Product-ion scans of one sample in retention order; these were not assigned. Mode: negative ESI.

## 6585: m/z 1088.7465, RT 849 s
m (10-50%): m/z 106.970 186.125 508.350 664.428 991.618 1088.736
s (50-100%): m/z 143.119 155.082 197.130 256.204 302.238

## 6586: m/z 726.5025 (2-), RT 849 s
w (0-10%): m/z 103.930 126.093 299.600 302.193 397.759 408.246 415.228 417.246 438.147 1372.761
m (10-50%): m/z 152.995 255.233 280.236 282.252 307.265
s (50-100%): m/z 279.233 281.249

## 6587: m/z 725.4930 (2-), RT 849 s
w (0-10%): m/z 109.453 158.481 282.252 302.241 763.279 1229.619 1304.852
m (10-50%): m/z 152.995 280.237
s (50-100%): m/z 279.233 281.249

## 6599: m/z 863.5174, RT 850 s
m (10-50%): m/z 138.136 703.571
s (50-100%): m/z 61.002 213.014

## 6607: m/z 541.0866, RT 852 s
w (0-10%): m/z 61.008 61.011 68.978 108.862 195.023 212.992 497.018
m (10-50%): m/z 302.189
s (50-100%): m/z 213.014 497.096

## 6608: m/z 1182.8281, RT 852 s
s (50-100%): m/z 95.026 124.858 155.082 194.130 197.128 229.230 278.744 574.029 710.641

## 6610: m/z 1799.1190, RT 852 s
m (10-50%): m/z 145.457 173.078 201.695 216.756 321.859 377.793 430.175 1192.403
s (50-100%): m/z 215.569

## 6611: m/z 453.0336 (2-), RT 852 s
w (0-10%): m/z 54.730 57.471 121.360 180.794 202.728 286.190 387.919
m (10-50%): m/z 60.844 69.962 143.011 213.014 227.183 328.993 359.486
s (50-100%): m/z 215.559 453.036

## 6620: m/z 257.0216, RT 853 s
w (0-10%): m/z 146.965 178.957
m (10-50%): m/z 61.009 92.995 162.888 182.954 190.991 216.990 219.845 220.846 221.843 228.989 236.996
s (50-100%): m/z 213.014 257.022

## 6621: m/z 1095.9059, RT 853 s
m (10-50%): m/z 107.970 318.935
s (50-100%): m/z 78.958 168.043 255.232 779.643

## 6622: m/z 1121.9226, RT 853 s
m (10-50%): m/z 168.043 283.265 595.482 605.625 779.640 1116.115
s (50-100%): m/z 78.958 281.250

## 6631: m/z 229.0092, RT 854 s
s (50-100%): m/z 229.009

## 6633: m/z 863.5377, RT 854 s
s (50-100%): m/z 146.903 213.015 266.884 302.188 328.656 367.023 514.477

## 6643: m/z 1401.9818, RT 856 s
w (0-10%): m/z 109.144 280.152 409.238 496.216 507.289 710.121
m (10-50%): m/z 152.995 279.233 281.249 391.226 673.490
s (50-100%): m/z 255.233

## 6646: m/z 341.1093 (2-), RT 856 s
w (0-10%): m/z 108.731 111.604 252.990 254.986 272.999 280.984 341.109
m (10-50%): m/z 61.006 71.013 101.023 113.024 119.034 179.055 216.990 300.991 320.993
s (50-100%): m/z 59.013 89.023

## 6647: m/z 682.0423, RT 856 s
s (50-100%): m/z 61.002 61.005 213.014 453.032 682.040

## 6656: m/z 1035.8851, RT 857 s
m (10-50%): m/z 102.926 229.210 255.232 311.738 936.330
s (50-100%): m/z 78.958 168.043 281.250

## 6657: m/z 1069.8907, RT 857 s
m (10-50%): m/z 135.129 244.728 302.235 409.450 536.040 753.630 870.409
s (50-100%): m/z 78.958 168.042 255.232

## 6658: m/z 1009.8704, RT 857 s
m (10-50%): m/z 90.068 302.239 341.184 703.916 753.629 803.815 968.661
s (50-100%): m/z 78.958 168.042 255.234

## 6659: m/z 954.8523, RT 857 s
s (50-100%): m/z 394.230 486.385 922.250 922.465

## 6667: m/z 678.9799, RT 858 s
w (0-10%): m/z 61.012 458.652 554.657
m (10-50%): m/z 302.190 314.986 678.980
s (50-100%): m/z 166.992

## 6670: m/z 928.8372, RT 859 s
m (10-50%): m/z 75.052
s (50-100%): m/z 397.710 522.141 532.952 709.663

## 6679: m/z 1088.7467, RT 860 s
m (10-50%): m/z 77.098 85.092 135.859 144.102 226.123 256.204 439.735
s (50-100%): m/z 101.071 155.082 186.124 197.129 709.833

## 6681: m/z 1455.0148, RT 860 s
m (10-50%): m/z 118.882 220.041 255.233 279.233 281.248 299.018 407.984 452.065
s (50-100%): m/z 152.995 215.275

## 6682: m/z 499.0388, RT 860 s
m (10-50%): m/z 179.068 213.015 293.809 306.990
s (50-100%): m/z 217.230 453.033

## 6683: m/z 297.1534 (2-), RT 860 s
w (0-10%): m/z 60.716 60.720 110.844 127.433 183.011 183.138 184.020 184.272 198.625 209.000 212.579 217.212 228.989 253.220 256.984 276.987 295.336
s (50-100%): m/z 297.153

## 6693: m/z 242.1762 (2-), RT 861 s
w (0-10%): m/z 51.155 58.863 61.006 61.009 78.929 128.996 148.773 157.968 160.952 194.986 198.186 218.219 222.999 224.165 226.154
m (10-50%): m/z 181.159
s (50-100%): m/z 225.149 242.176

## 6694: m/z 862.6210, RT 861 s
s (50-100%): m/z 61.011 70.895 77.952 213.013 519.219 693.926

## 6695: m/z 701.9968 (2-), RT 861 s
w (0-10%): m/z 152.803 223.095 229.670 263.653 415.257 758.236
m (10-50%): m/z 152.995 256.237 282.252 302.233
s (50-100%): m/z 255.232 281.249

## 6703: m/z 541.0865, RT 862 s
w (0-10%): m/z 61.008 61.011 72.917 158.156 195.023 335.250
s (50-100%): m/z 213.015 497.096

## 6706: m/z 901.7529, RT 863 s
m (10-50%): m/z 118.850
s (50-100%): m/z 276.889 302.236 411.461

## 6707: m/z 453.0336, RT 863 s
w (0-10%): m/z 275.159 345.855
m (10-50%): m/z 143.010
s (50-100%): m/z 213.015 453.035

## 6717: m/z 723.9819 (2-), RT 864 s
w (0-10%): m/z 128.982 140.921 217.221 231.973 234.264 283.263 674.606 1364.079
m (10-50%): m/z 152.995 217.199 280.236
s (50-100%): m/z 279.233

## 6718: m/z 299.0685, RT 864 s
w (0-10%): m/z 58.982 67.988 134.111 213.014 232.985 237.036 238.993 250.992 253.252 258.999
m (10-50%): m/z 61.007 299.068
s (50-100%): m/z 257.022 278.985

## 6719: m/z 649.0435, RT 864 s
w (0-10%): m/z 165.824
m (10-50%): m/z 61.005 388.790 435.020 444.315
s (50-100%): m/z 649.047

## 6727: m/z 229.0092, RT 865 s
s (50-100%): m/z 229.009

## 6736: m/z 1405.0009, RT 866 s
m (10-50%): m/z 152.995 256.236 281.249 391.224
s (50-100%): m/z 255.233

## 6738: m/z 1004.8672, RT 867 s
s (50-100%): m/z 91.982 99.710 219.329 720.947

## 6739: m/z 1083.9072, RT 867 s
s (50-100%): m/z 75.963 78.957 168.042 255.231 680.701 968.465

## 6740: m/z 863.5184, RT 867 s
m (10-50%): m/z 97.935 346.768 358.978 599.763 745.007
s (50-100%): m/z 61.004 132.955 213.015 761.401

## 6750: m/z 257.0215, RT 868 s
m (10-50%): m/z 61.011 67.086 135.907 140.996 156.967 188.998 190.991 221.842 228.988 236.997
s (50-100%): m/z 213.014 216.989

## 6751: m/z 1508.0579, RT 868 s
m (10-50%): m/z 152.996 179.705 302.233 339.329 658.845 670.213 889.128 1023.518
s (50-100%): m/z 279.232

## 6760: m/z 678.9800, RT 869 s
w (0-10%): m/z 373.990 454.005
m (10-50%): m/z 61.012 314.988 678.977
s (50-100%): m/z 166.992

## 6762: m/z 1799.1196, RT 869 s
m (10-50%): m/z 173.484 192.202 214.078 338.615 557.185 678.750 1336.312
s (50-100%): m/z 216.482

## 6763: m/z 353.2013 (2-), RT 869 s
w (0-10%): m/z 55.404 61.007 66.424 70.656 114.907 175.038 266.987 332.984
m (10-50%): m/z 96.959
s (50-100%): m/z 353.201

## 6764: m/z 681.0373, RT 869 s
m (10-50%): m/z 212.915 302.098 452.034
s (50-100%): m/z 61.003

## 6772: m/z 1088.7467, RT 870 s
m (10-50%): m/z 101.071 157.134 158.208 161.854 188.841 215.898 256.201 893.613 1056.906
s (50-100%): m/z 143.118 155.082 197.129 302.237 709.576

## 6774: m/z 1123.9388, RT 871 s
m (10-50%): m/z 207.114 268.002 319.222 663.521 709.798 844.947 1063.907
s (50-100%): m/z 78.958 168.042 283.265 779.645

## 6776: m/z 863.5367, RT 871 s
m (10-50%): m/z 205.179 262.929 301.013 524.587
s (50-100%): m/z 61.004 213.014

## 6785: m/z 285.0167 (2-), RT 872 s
w (0-10%): m/z 57.162 57.756 57.948 74.515 102.363 124.795 130.182
m (10-50%): m/z 61.005 61.008 213.017 216.989 224.996 244.983
s (50-100%): m/z 257.022 264.988

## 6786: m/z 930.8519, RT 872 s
m (10-50%): m/z 155.025 180.969 287.851 295.880
s (50-100%): m/z 255.232

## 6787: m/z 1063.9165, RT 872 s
m (10-50%): m/z 82.050 149.194 334.955 345.017 389.341 498.025 514.899 637.805 779.642 781.671 1036.114
s (50-100%): m/z 78.958 168.042 283.264

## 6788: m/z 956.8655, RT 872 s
m (10-50%): m/z 111.024
s (50-100%): m/z 281.247 290.103 310.792 374.358 591.229 605.763 704.369 919.111

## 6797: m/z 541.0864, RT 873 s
w (0-10%): m/z 61.008 61.012 169.831 231.023 237.877 480.993 500.161 531.291
m (10-50%): m/z 195.023
s (50-100%): m/z 213.014 497.097

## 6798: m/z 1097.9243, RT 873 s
m (10-50%): m/z 255.233 283.265 302.193 595.978 641.481 667.143
s (50-100%): m/z 78.958 168.042

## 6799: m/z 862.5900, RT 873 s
m (10-50%): m/z 60.846 73.669 86.684 105.575 123.955 155.434
s (50-100%): m/z 215.572

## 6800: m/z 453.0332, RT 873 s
w (0-10%): m/z 96.978 176.139 201.763 228.949 326.694
m (10-50%): m/z 143.011 213.014
s (50-100%): m/z 453.037

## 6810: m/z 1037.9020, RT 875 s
m (10-50%): m/z 129.091 161.061 204.107 255.234 331.735 582.943 705.007 753.621 781.658 898.513
s (50-100%): m/z 78.958 168.042 283.264

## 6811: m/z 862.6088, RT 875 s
m (10-50%): m/z 174.170 253.807 297.125 469.077 824.259
s (50-100%): m/z 213.015 217.198

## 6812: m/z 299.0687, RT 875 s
w (0-10%): m/z 112.019 192.990 232.983 238.992 250.994
m (10-50%): m/z 213.015 217.191 299.069
s (50-100%): m/z 257.022 278.985

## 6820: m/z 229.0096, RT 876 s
s (50-100%): m/z 229.009

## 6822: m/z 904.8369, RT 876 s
m (10-50%): m/z 63.938 93.953 363.061
s (50-100%): m/z 255.232

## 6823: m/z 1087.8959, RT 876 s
m (10-50%): m/z 78.958 194.940 308.810 713.293
s (50-100%): m/z 168.042 302.185

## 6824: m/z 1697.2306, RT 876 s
m (10-50%): m/z 144.639 201.760 212.674 263.967 458.383 713.317 713.449 888.460
s (50-100%): m/z 302.187

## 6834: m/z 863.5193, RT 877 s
m (10-50%): m/z 61.014 100.032 710.930
s (50-100%): m/z 61.011 213.014 302.187 709.969

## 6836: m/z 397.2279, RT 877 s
w (0-10%): m/z 153.957 230.964 243.097 347.656
m (10-50%): m/z 96.959 216.008 216.032 376.986
s (50-100%): m/z 397.226

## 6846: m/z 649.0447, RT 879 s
m (10-50%): m/z 200.014 307.034 338.287 435.021
s (50-100%): m/z 649.042

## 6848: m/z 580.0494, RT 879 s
w (0-10%): m/z 60.959 177.194 214.928 238.931 367.039
m (10-50%): m/z 214.903
s (50-100%): m/z 580.050

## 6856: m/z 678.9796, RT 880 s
w (0-10%): m/z 61.007 207.840 302.186 327.999 369.193 427.718 500.511 678.977
m (10-50%): m/z 314.987
s (50-100%): m/z 166.992

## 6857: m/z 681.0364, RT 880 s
s (50-100%): m/z 63.892 213.013 218.236 218.260 681.032

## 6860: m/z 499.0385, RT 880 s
m (10-50%): m/z 173.784
s (50-100%): m/z 215.263 453.034

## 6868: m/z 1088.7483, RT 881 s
m (10-50%): m/z 101.071 106.045 124.922 143.118 155.081 186.124 256.204 278.867 508.357 709.065 932.658
s (50-100%): m/z 197.128 893.619 1088.740

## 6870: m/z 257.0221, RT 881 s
w (0-10%): m/z 61.016 100.103
m (10-50%): m/z 61.008 67.025 204.223 209.002 216.989 217.911 217.947 221.842 228.988 233.991 236.996
s (50-100%): m/z 213.014

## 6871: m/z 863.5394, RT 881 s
m (10-50%): m/z 188.864 228.005 731.518
s (50-100%): m/z 61.014

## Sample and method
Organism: Mus musculus
Acquired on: Thermo Q Exactive HF-X Orbitrap
Method: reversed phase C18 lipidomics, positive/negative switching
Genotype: wild type
Extract: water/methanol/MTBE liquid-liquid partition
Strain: C57BL/6J
Material: liver
Sample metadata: experimental factor(s): p53 +/+
Title: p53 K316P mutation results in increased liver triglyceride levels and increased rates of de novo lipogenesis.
